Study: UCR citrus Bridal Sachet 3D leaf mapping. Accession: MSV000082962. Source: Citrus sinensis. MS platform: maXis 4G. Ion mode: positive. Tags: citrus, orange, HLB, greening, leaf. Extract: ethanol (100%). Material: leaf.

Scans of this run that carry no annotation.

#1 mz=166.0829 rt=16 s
150.090 100
166.083 92
135.066 17
120.079 3
119.046 3

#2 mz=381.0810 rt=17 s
381.081 100
379.139 14
116.067 6
201.009 2
313.071 1
177.058 1
241.150 1
170.055 1
219.029 1
181.046 1
277.097 1
189.008 1
220.174 1
244.050 1
128.102 1
379.055 1
154.027 1
221.121 1
145.027 1
247.055 1
209.074 1
161.085 1
265.077 1
296.150 1
319.097 1
136.056 1
276.022 1
353.075 1

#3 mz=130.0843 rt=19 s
130.084 100
84.077 56
112.002 5
119.055 3
114.002 2
111.013 2
114.092 2

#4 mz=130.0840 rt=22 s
130.084 100
84.076 31
84.041 12
128.054 8
112.067 7
111.118 6
119.052 6
88.906 5

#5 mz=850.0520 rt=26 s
808.005 100
809.004 28
245.939 13
319.933 12
675.977 10
809.047 10
337.942 9
563.985 9
695.980 7
807.905 7
808.128 7
431.938 7
439.963 7
390.922 6
246.923 6
359.965 6
182.970 6
460.863 6
523.974 6
389.936 6
628.779 6
636.957 6
739.913 6
412.933 5
268.929 5
492.783 5
359.024 5
377.070 5

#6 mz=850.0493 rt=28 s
808.003 100
809.012 45
850.043 34
543.967 19
234.965 16
807.931 16
675.986 15
575.391 14
575.051 13
177.055 12
265.942 12
248.945 11
220.066 11
335.662 11
344.933 11
463.084 10
563.970 10
150.024 10
246.921 10
266.917 10
334.080 9
488.786 9
245.927 9
641.902 9
187.025 9
560.980 9
357.949 8
429.949 8

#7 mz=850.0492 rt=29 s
808.001 100
850.050 22
583.973 16
675.978 12
808.997 12
655.984 10
453.003 9
227.953 9
369.967 9
541.982 9
289.091 9
390.908 8
452.049 8
319.932 8
493.959 8
323.993 7
439.991 7
232.910 7
296.167 7
299.933 7
624.839 7
396.043 6
718.026 6
255.916 6
262.076 6
320.916 6
337.929 6
453.959 6

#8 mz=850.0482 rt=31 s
808.003 100
850.044 27
299.933 12
563.979 11
809.029 11
118.059 10
488.938 10
659.902 9
155.980 8
661.980 8
342.910 8
247.934 8
361.910 8
543.974 7
624.844 7
649.848 7
319.930 7
471.957 7
548.026 7
693.839 7
440.953 7
544.022 7
807.374 7
366.104 6
722.985 6
248.918 6
259.946 6
629.457 6

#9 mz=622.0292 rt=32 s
622.033 100
228.915 10
246.920 10
316.168 9
448.063 9
298.100 8
371.958 8
456.914 8
415.043 7
450.039 7
294.948 7
330.971 7
360.995 7
225.931 6
229.995 6
356.966 6
228.994 6
247.931 6
275.904 6
304.021 6
330.092 6
420.847 6
323.029 5
384.928 5
387.093 5
394.984 5
440.953 5
491.200 5

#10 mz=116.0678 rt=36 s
116.069 100
75.021 35
93.038 16
97.062 13
102.053 10
93.009 7
90.942 6
104.024 6
94.029 4
102.111 3

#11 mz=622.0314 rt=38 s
622.028 100
384.068 16
348.055 15
117.016 13
458.950 13
498.967 13
372.009 12
381.919 12
348.936 11
439.074 11
497.020 11
248.920 11
317.992 11
212.932 10
266.941 10
288.936 10
451.092 10
267.945 10
489.909 10
506.449 10
247.928 9
487.953 9
371.973 9
257.937 9
373.966 9
410.003 9
393.969 8
204.972 7

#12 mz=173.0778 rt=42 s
173.077 100
84.953 20
143.995 11
136.032 10
148.992 8
152.075 8
102.968 7
154.965 7
139.002 6
154.984 5
136.929 4

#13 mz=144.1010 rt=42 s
144.099 100
127.112 9
114.042 7
122.023 7
115.053 6

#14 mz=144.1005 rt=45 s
144.099 100
106.975 12
99.035 11
127.104 10
117.922 5

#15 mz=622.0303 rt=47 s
622.032 100
540.037 21
544.732 18
485.505 15
247.931 13
212.916 13
444.091 11
504.915 11
206.931 10
472.915 10
122.110 10
522.971 10
368.075 9
85.061 9
229.985 9
455.991 9
565.074 9
164.948 8
228.927 8
364.825 8
514.977 8
618.545 8
424.060 8
333.931 7
351.959 7
383.080 7
190.991 7
390.905 7

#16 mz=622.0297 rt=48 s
622.033 100
177.052 14
488.973 13
578.240 11
334.980 10
507.178 10
125.994 9
393.873 9
392.939 9
315.883 8
415.906 8
307.063 7
505.137 7
204.991 7
245.110 7
285.950 7
443.983 7
308.930 6
477.781 6
486.084 6
490.022 6
547.019 6
283.959 5
403.902 5
416.805 5
394.993 5
448.102 5
493.089 5

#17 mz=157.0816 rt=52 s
157.081 100
139.030 13
153.953 8
138.030 8
100.868 7
114.944 6
133.978 5

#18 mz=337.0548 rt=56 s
337.057 100
111.114 8
218.921 8
258.118 8
307.009 8
176.995 7
98.053 5
262.898 5
311.020 5
178.045 5
319.045 4
105.026 4
292.996 4

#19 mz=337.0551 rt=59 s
337.056 100
243.056 7
180.914 6
226.888 6
255.007 6
246.065 5
215.005 5
259.963 5
172.954 4
243.987 4
153.101 4
187.018 4
211.037 4
306.881 4
307.907 4
178.056 4
320.932 4
320.049 4
142.931 3
319.083 3

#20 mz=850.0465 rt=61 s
807.997 100
850.048 40
809.073 15
365.918 11
809.006 11
545.498 11
662.461 11
291.000 11
233.150 10
449.315 10
414.933 9
563.964 9
417.163 8
540.743 8
177.060 8
339.950 8
663.780 8
358.266 7
188.045 7
345.007 7
345.913 7
810.021 7
175.979 6
300.926 6
415.093 6
513.118 6
299.936 6
320.912 6

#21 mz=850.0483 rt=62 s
808.003 100
809.009 26
850.049 14
239.983 11
309.005 11
667.301 11
767.719 10
431.950 9
663.431 9
675.982 9
636.917 9
563.933 8
634.937 8
367.082 7
247.940 7
397.073 7
665.955 7
693.996 7
813.316 7
264.878 6
543.955 6
669.862 6
248.913 6
438.094 6
614.435 6
351.085 6
488.203 6
524.960 6

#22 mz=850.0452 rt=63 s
807.997 100
808.999 20
850.046 13
563.958 12
470.135 9
675.997 8
336.856 8
695.079 8
532.996 7
434.998 6
248.891 6
694.565 6
276.023 6
303.017 6
422.933 6
499.740 6
438.802 5
246.925 5
552.020 5
657.534 5
799.877 5
105.030 5
504.885 5
808.954 5
288.869 4
523.954 4
593.977 4
296.065 4

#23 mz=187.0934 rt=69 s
187.096 100
181.949 20
115.047 15
169.077 14
181.122 12
141.960 11
163.937 10
117.966 9
149.010 9
145.929 8
146.055 5

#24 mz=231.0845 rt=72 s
231.085 100
102.965 17
98.972 14
88.932 13
216.980 13
127.036 13
139.066 13
197.054 12
84.957 10
170.118 9
90.941 8
142.997 8
203.059 8
157.052 7
189.006 6

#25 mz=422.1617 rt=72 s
308.092 100
273.090 28
97.063 27
137.066 20
162.020 20
145.014 19
289.087 19
233.061 16
251.020 16
170.090 15
82.061 15
115.005 14
154.071 14
131.044 14
275.105 14
211.039 13
251.038 13
259.114 13
304.026 13
171.041 13
255.088 12
327.105 12
179.050 12
276.100 12
391.126 12
174.077 11
179.037 11
181.053 11

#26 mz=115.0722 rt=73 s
115.072 100
97.061 63
90.940 16
98.061 11
106.941 9
108.953 8
93.034 7
100.939 6

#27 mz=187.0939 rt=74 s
187.093 100
181.949 29
146.057 11
144.078 8
170.063 7
118.066 7
148.980 6
159.968 6
153.953 6
163.934 6
146.023 5
141.955 4

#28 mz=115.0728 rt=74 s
115.073 100
97.061 67
98.068 6
90.942 4

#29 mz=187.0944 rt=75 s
187.093 100
181.950 12
136.951 9
118.064 8
109.062 8
141.954 7
85.035 7
168.051 6
146.956 5
133.011 5
143.068 5
159.966 4
163.116 4
163.965 4

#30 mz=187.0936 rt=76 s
187.092 100
146.060 13
176.058 13
159.972 11
145.068 11
154.984 10
179.024 10
143.063 8
109.107 8
135.114 8
129.951 7
167.071 7
181.949 7
151.111 7
163.937 7
118.939 6
169.120 6
171.065 6
167.948 5
